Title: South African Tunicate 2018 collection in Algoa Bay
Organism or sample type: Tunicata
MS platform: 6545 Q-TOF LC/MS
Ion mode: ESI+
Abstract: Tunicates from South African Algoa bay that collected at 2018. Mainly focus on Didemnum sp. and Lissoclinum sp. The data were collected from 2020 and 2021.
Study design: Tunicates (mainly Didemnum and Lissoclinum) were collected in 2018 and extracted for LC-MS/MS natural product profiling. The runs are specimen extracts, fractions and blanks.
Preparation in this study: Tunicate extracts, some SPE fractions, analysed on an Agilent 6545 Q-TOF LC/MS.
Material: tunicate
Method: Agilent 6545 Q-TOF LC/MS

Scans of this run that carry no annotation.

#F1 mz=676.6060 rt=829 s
**very strong (above 60% of base peak)** 283.261
**strong (25-60%)** 57.070
**medium (5-25%)** 89.058, 269.244, 284.265
**weak (below 5%)** 576.589

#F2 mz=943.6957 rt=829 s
**very strong (above 60% of base peak)** 105.070, 601.520
**strong (25-60%)** 276.204, 285.218, 299.254, 338.275, 491.371, 577.298, 589.368, 849.572
**medium (5-25%)** 153.090, 522.443, 695.481, 771.560

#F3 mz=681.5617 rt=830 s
**very strong (above 60% of base peak)** 681.564
**medium (5-25%)** 109.099, 426.351
**weak (below 5%)** 647.525

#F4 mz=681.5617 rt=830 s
**very strong (above 60% of base peak)** 681.564
**strong (25-60%)** 165.094, 397.311, 403.215, 443.312
**medium (5-25%)** 596.241

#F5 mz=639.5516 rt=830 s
**very strong (above 60% of base peak)** 639.548
**strong (25-60%)** 330.235
**medium (5-25%)** 132.091, 273.129

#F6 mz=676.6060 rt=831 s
**very strong (above 60% of base peak)** 283.262, 284.266, 676.601
**strong (25-60%)** 181.160, 284.181, 477.375, 659.619
**medium (5-25%)** 290.250, 297.275, 341.180, 435.344, 478.378, 592.501, 660.587

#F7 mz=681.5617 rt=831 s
**very strong (above 60% of base peak)** 681.569
**medium (5-25%)** 137.131, 149.071, 351.234

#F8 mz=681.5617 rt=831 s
**very strong (above 60% of base peak)** 681.563
**medium (5-25%)** 125.097, 242.126, 366.338, 373.280
**weak (below 5%)** 372.289

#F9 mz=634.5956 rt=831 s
**very strong (above 60% of base peak)** 239.146
**strong (25-60%)** 89.057, 240.152
**medium (5-25%)** 133.084, 341.321, 418.360, 634.599
**weak (below 5%)** 341.341

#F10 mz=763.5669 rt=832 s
**very strong (above 60% of base peak)** 763.576
**medium (5-25%)** 491.336, 495.445, 510.339, 697.525

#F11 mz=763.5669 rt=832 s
**very strong (above 60% of base peak)** 71.086, 82.070, 245.149, 511.337
**strong (25-60%)** 184.072, 256.257, 507.329, 551.502, 643.469, 703.431, 737.680, 763.574
**medium (5-25%)** 213.071, 591.503

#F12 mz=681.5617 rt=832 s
**very strong (above 60% of base peak)** 681.565
**medium (5-25%)** 647.555

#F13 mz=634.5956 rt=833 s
**very strong (above 60% of base peak)** 89.058, 239.152, 634.593
**strong (25-60%)** 240.149, 421.346
**weak (below 5%)** 549.365

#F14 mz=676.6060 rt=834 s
**very strong (above 60% of base peak)** 283.264
**strong (25-60%)** 477.377
**medium (5-25%)** 89.059, 138.089, 269.249, 284.269, 317.242, 327.288, 643.581
**weak (below 5%)** 422.001, 478.422, 676.596

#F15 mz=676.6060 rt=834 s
**very strong (above 60% of base peak)** 283.261
**strong (25-60%)** 284.266
**medium (5-25%)** 81.070, 133.084, 269.246, 299.256, 408.310
**weak (below 5%)** 199.096, 208.179, 437.292

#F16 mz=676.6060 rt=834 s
**very strong (above 60% of base peak)** 283.262
**strong (25-60%)** 71.085, 284.262
**medium (5-25%)** 121.103, 472.487
**weak (below 5%)** 427.128

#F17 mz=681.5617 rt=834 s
**very strong (above 60% of base peak)** 681.559
**weak (below 5%)** 579.413, 619.566

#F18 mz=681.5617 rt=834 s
**very strong (above 60% of base peak)** 681.565
**strong (25-60%)** 401.306
**medium (5-25%)** 85.027, 345.242, 373.280
**weak (below 5%)** 401.810

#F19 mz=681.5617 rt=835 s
**very strong (above 60% of base peak)** 681.563
**medium (5-25%)** 645.557, 650.524
**weak (below 5%)** 287.198

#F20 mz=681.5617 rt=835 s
**very strong (above 60% of base peak)** 681.563
**medium (5-25%)** 196.086, 255.041, 269.244
**weak (below 5%)** 199.144, 401.316

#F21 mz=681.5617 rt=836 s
**very strong (above 60% of base peak)** 681.565
**medium (5-25%)** 357.339, 397.294, 665.478

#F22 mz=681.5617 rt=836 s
**very strong (above 60% of base peak)** 681.566
**strong (25-60%)** 401.313
**medium (5-25%)** 87.043, 283.267
**weak (below 5%)** 503.290

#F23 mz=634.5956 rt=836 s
**very strong (above 60% of base peak)** 239.148
**strong (25-60%)** 634.599
**medium (5-25%)** 133.087, 151.097, 239.925, 240.152, 241.157, 299.200, 370.315, 379.334, 520.728
**weak (below 5%)** 164.108, 620.596

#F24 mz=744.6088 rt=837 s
**very strong (above 60% of base peak)** 744.610
**medium (5-25%)** 151.111, 396.278, 475.342, 492.342, 505.350, 521.268, 685.572, 715.576
**weak (below 5%)** 59.047, 489.815, 710.581, 714.598, 728.641

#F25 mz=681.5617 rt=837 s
**very strong (above 60% of base peak)** 681.561
**medium (5-25%)** 357.279, 465.338, 492.434
**weak (below 5%)** 304.706

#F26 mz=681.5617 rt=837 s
**very strong (above 60% of base peak)** 681.562
**strong (25-60%)** 97.100, 168.033, 401.311, 402.320
**medium (5-25%)** 229.087, 255.156
**weak (below 5%)** 81.068, 373.920, 401.355

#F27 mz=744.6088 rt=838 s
**very strong (above 60% of base peak)** 744.606
**medium (5-25%)** 59.049, 644.562, 683.564, 687.368, 712.573
**weak (below 5%)** 178.091, 587.378, 593.376, 631.962

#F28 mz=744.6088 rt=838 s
**very strong (above 60% of base peak)** 209.190, 712.587
**strong (25-60%)** 57.069, 309.275, 713.587, 714.532, 714.614
**medium (5-25%)** 213.127, 213.155, 270.208, 534.296, 548.463, 729.585
**weak (below 5%)** 643.511

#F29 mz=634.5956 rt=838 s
**very strong (above 60% of base peak)** 239.148, 240.151
**strong (25-60%)** 133.088, 594.467
**medium (5-25%)** 209.119, 451.340, 620.587
**weak (below 5%)** 300.288

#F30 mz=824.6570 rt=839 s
**very strong (above 60% of base peak)** 824.654
**strong (25-60%)** 618.508
**medium (5-25%)** 206.055, 506.913, 551.502, 604.487, 662.534, 676.441, 691.364, 739.427, 767.464, 792.620, 793.633, 806.637
